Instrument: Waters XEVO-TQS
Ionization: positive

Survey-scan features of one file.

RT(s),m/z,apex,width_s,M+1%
209,141.610,1.4e7,136,-
209,280.981,1.2e7,108,-
209,322.272,1.1e7,38,-
209,140.905,1.1e7,66,-
209,139.049,1.1e7,76,-
209,333.219,1.1e7,32,-
209,142.890,9.8e6,38,-
209,142.826,9.7e6,76,-
209,142.954,9.4e6,25,-
212,157.935,6.8e7,130,-
212,198.653,3.7e7,146,-
212,158.319,3.2e7,127,-
212,246.668,2.9e7,35,-
212,246.604,2.3e7,28,-
212,332.515,2.1e7,85,-
212,201.982,1.5e7,139,-
212,304.284,1.2e7,76,-
212,310.045,1.1e7,66,-
212,97.817,1.1e7,76,-
212,309.853,9.9e6,73,-
212,309.725,9.2e6,41,-
212,59.274,8.5e6,54,-
212,159.088,8.3e6,51,-
215,157.807,6.4e7,130,-
215,246.924,4.3e7,32,-
215,247.116,4.2e7,35,-
215,247.052,3.9e7,35,-
215,247.244,3.9e7,32,-
215,247.180,3.9e7,35,-
215,246.796,3.7e7,38,-
215,246.860,3.7e7,35,-
215,246.732,3.6e7,32,-
215,247.308,3.2e7,35,-
215,247.372,2.7e7,28,-
215,332.195,2.6e7,95,-
215,201.150,2.5e7,139,-
215,332.003,2.4e7,79,-
215,331.875,2.2e7,85,-
215,158.383,2.1e7,98,-
215,331.811,1.9e7,89,-
215,247.436,1.8e7,28,-
215,135.527,1.7e7,120,-
215,332.579,1.6e7,92,-
215,202.238,1.2e7,111,-
215,306.844,1.2e7,66,-
215,332.707,1.0e7,95,-
215,333.027,9.8e6,28,-
215,136.744,9.5e6,57,-
215,333.091,9.2e6,89,-
215,345.766,8.6e6,47,-
218,158.063,6.8e7,127,-
218,158.191,6.0e7,130,-
218,246.988,4.5e7,32,-
218,198.717,4.4e7,146,-
218,332.067,2.7e7,85,-
218,332.259,2.6e7,92,-
218,332.387,2.6e7,82,-
218,332.131,2.4e7,95,-
218,331.939,2.3e7,95,-
218,200.829,2.3e7,133,-
218,157.487,1.8e7,133,-
218,332.643,1.3e7,82,-
218,331.747,1.2e7,85,-
218,139.113,1.2e7,98,-
218,246.540,1.1e7,28,-
218,280.725,1.1e7,104,-
218,140.969,1.1e7,63,-
218,97.881,1.0e7,76,-
218,200.125,1.0e7,98,-
218,333.155,9.7e6,70,-
218,304.540,9.7e6,92,-
218,333.475,9.4e6,25,-
218,138.728,9.4e6,66,-
218,139.177,8.8e6,101,-
218,227.846,8.1e6,22,-
218,333.347,8.1e6,38,-
218,332.835,8.0e6,38,-
221,139.945,1.2e8,133,-
221,139.881,1.1e8,136,-
221,140.073,1.1e8,127,-
221,158.127,6.3e7,133,-
221,140.329,5.2e7,130,-
221,332.323,2.4e7,89,-
221,304.156,1.3e7,79,-
221,304.220,1.3e7,73,-
221,98.074,1.2e7,82,-
221,138.921,1.2e7,95,-
221,310.173,1.1e7,54,-
221,98.202,1.0e7,79,-
221,97.753,8.5e6,76,-
221,211.201,8.5e6,51,-
221,184.504,8.4e6,41,-
221,201.598,8.0e6,35,-
225,140.201,9.8e7,133,-
225,139.689,9.6e7,136,-
225,157.871,6.8e7,133,-
225,157.679,5.6e7,146,-
225,158.255,5.2e7,133,-
225,157.551,3.9e7,133,-
225,98.009,1.3e7,79,-
225,304.092,1.2e7,79,-
225,98.138,1.0e7,98,-
225,138.985,1.0e7,82,-
225,304.412,9.8e6,70,-
225,139.241,9.5e6,70,-
225,59.082,9.3e6,54,-
225,304.604,8.2e6,35,-
225,310.237,7.9e6,35,-
228,157.999,6.9e7,130,-
228,181.047,4.3e7,158,-
228,180.663,3.3e7,161,-
228,180.599,3.0e7,158,-
228,304.028,1.3e7,76,-
228,59.018,1.0e7,57,-
228,59.146,9.6e6,60,-
228,138.792,9.0e6,85,-
228,59.210,8.8e6,60,-
231,304.476,1.1e7,63,-
231,303.964,1.1e7,89,-
231,159.024,9.6e6,22,-
231,307.293,8.5e6,47,-
234,307.100,1.1e7,76,-
234,306.780,1.1e7,66,-
234,304.348,1.0e7,73,-
234,303.900,9.8e6,66,-
234,138.857,9.7e6,92,-
234,309.789,9.7e6,60,-
237,140.009,1.1e8,139,-
237,180.983,4.4e7,158,-
237,180.855,4.3e7,158,-
237,181.111,4.3e7,161,-
237,180.791,3.9e7,161,-
237,180.535,2.1e7,155,-
237,97.945,1.1e7,92,-
237,58.826,9.0e6,35,-
237,141.161,8.4e6,28,-
240,307.036,1.2e7,73,-
240,306.972,1.1e7,76,-
240,306.908,1.0e7,82,-
240,307.228,1.0e7,57,-
240,58.890,9.8e6,51,-
240,307.164,9.3e6,76,-
240,142.954,7.8e6,22,-
247,181.175,4.1e7,161,-
247,306.716,9.3e6,66,-
250,138.664,8.7e6,57,-
269,217.091,8.0e6,54,-
278,136.488,2.7e7,22,-
282,135.719,1.3e8,25,-
282,135.783,1.3e8,25,-
282,135.847,1.3e8,28,-
282,136.296,1.3e8,25,-
282,136.232,1.3e8,28,-
282,136.168,1.3e8,28,-
282,136.104,1.3e8,28,-
282,136.040,1.3e8,28,-
282,135.975,1.3e8,28,-
282,135.911,1.3e8,28,-
282,135.655,1.3e8,22,-
282,136.360,1.3e8,22,-
282,135.591,1.1e8,22,-
282,136.424,7.4e7,22,-
282,135.527,3.5e7,19,-
282,137.192,2.4e7,19,-
282,136.936,2.2e7,22,-
282,137.000,2.2e7,22,-
282,137.256,2.2e7,22,-
282,137.128,2.1e7,19,-
282,137.064,2.1e7,22,-
282,136.872,2.0e7,22,-
282,136.744,1.9e7,16,-
282,136.808,1.8e7,22,-
282,137.320,1.7e7,19,-
282,136.680,1.6e7,19,-
282,136.616,1.3e7,19,-
282,137.384,1.1e7,19,-
354,179.062,9.3e6,73,-
354,178.806,9.3e6,92,-
354,179.126,9.0e6,82,-
354,179.254,8.7e6,73,-
361,178.998,9.6e6,66,-
364,178.934,1.1e7,76,-
364,178.742,9.8e6,79,-
364,179.190,9.3e6,82,-
364,178.870,9.1e6,79,-
399,178.934,8.7e6,13,-
399,178.870,8.5e6,13,-
418,344.806,2.0e7,13,-
418,344.934,2.0e7,13,-
418,345.190,1.9e7,9,-
418,345.062,1.9e7,9,-
418,345.126,1.7e7,13,-
418,344.614,1.5e7,9,-
418,345.318,1.1e7,13,-
418,344.550,9.8e6,9,-
421,344.870,1.8e7,13,-
421,345.254,1.7e7,13,-
421,344.742,1.6e7,13,-
421,344.998,1.5e7,13,-
430,118.177,1.1e8,16,-
430,118.113,1.1e8,16,-
430,117.985,1.1e8,16,-
430,118.049,1.1e8,16,-
430,118.241,1.0e8,16,-
430,117.921,9.9e7,13,-
430,118.305,9.3e7,16,-
430,117.857,9.3e7,16,-
430,117.793,7.9e7,16,-
430,117.729,6.9e7,16,-
430,118.369,6.4e7,16,-
430,117.665,5.5e7,13,-
430,118.433,3.7e7,16,-
430,117.601,2.3e7,16,-
430,118.497,1.2e7,23,-
469,117.729,2.7e7,47,-
469,157.679,9.1e6,32,-
473,118.241,4.9e7,47,-
473,118.177,4.7e7,47,-
473,117.921,4.3e7,44,-
473,118.049,4.3e7,47,-
473,117.857,4.0e7,47,-
473,117.793,3.4e7,47,-
473,117.665,2.0e7,47,-
473,117.601,1.3e7,44,-
473,157.999,1.1e7,32,-
473,207.103,8.8e6,32,-
473,207.167,8.6e6,32,-
476,166.258,1.4e7,35,-
476,204.735,1.3e7,35,-
476,205.183,1.3e7,32,-
476,204.607,1.0e7,28,-
476,166.322,9.7e6,35,-
476,206.655,9.6e6,22,-
476,167.539,8.7e6,35,-
476,166.962,8.1e6,32,-
479,164.978,2.8e7,25,-
479,165.042,2.6e7,19,-
479,164.850,2.4e7,16,-
479,124.067,2.4e7,22,-
479,124.003,2.2e7,25,-
479,166.130,2.2e7,35,-
479,164.722,2.1e7,19,-
479,165.106,2.0e7,32,-
479,124.131,2.0e7,25,-
479,165.170,1.9e7,28,-
479,164.786,1.9e7,19,-
479,165.234,1.9e7,25,-
479,164.914,1.9e7,25,-
479,123.939,1.9e7,25,-
479,123.811,1.8e7,25,-
479,164.658,1.8e7,25,-
479,123.875,1.7e7,25,-
479,124.195,1.7e7,25,-
479,124.259,1.6e7,22,-
479,123.747,1.6e7,22,-
479,165.298,1.5e7,25,-
479,123.683,1.4e7,25,-
479,164.593,1.1e7,25,-
479,124.323,1.1e7,22,-
479,123.619,1.1e7,25,-
479,262.928,9.5e6,22,-
479,165.362,9.1e6,28,-
479,166.770,8.9e6,22,-
479,141.866,8.6e6,16,-
479,165.426,7.8e6,25,-
495,269.010,7.3e7,19,-
495,268.946,7.2e7,19,-
495,268.690,7.1e7,19,-
495,269.074,6.9e7,19,-
495,269.202,6.5e7,19,-
495,268.562,5.3e7,22,-
495,129.061,3.6e7,16,-
495,128.997,3.5e7,19,-
495,128.805,3.3e7,19,-
495,129.125,3.3e7,19,-
495,128.933,3.3e7,19,-
495,128.869,3.3e7,16,-
495,128.741,3.1e7,19,-
495,129.189,2.8e7,19,-
495,128.677,2.8e7,19,-
495,128.613,2.4e7,19,-
495,128.549,2.2e7,9,-
495,129.253,2.1e7,19,-
495,128.485,1.5e7,19,-
495,104.988,1.5e7,16,-
495,105.052,1.2e7,16,-
495,105.244,1.2e7,16,-
495,246.924,8.9e6,13,-
495,329.058,8.7e6,22,-
495,247.116,8.5e6,16,-
495,246.732,8.1e6,13,-
495,329.122,7.9e6,22,-
495,328.802,7.9e6,22,-
495,252.941,7.9e6,25,-
688,180.919,1.3e7,118,-
701,139.817,2.9e7,115,-
701,139.945,2.8e7,115,-
705,140.137,3.0e7,99,-
705,139.881,2.7e7,115,-
705,140.009,2.7e7,115,-
705,140.201,2.6e7,109,-
705,139.753,2.5e7,128,-
705,139.689,2.5e7,115,-
705,139.561,1.6e7,106,-
705,140.329,1.4e7,87,-
705,180.983,1.2e7,112,-
705,181.303,8.2e6,140,-
708,139.625,2.2e7,99,-
708,140.265,2.1e7,102,-
708,181.047,1.4e7,134,-
708,180.727,1.0e7,109,-
708,139.497,9.6e6,90,-
711,181.111,1.3e7,112,-
714,140.073,2.6e7,118,-
717,180.855,1.2e7,112,-
724,181.175,1.3e7,106,-
727,180.791,1.2e7,112,-
727,180.663,9.9e6,109,-
730,181.239,1.2e7,112,-
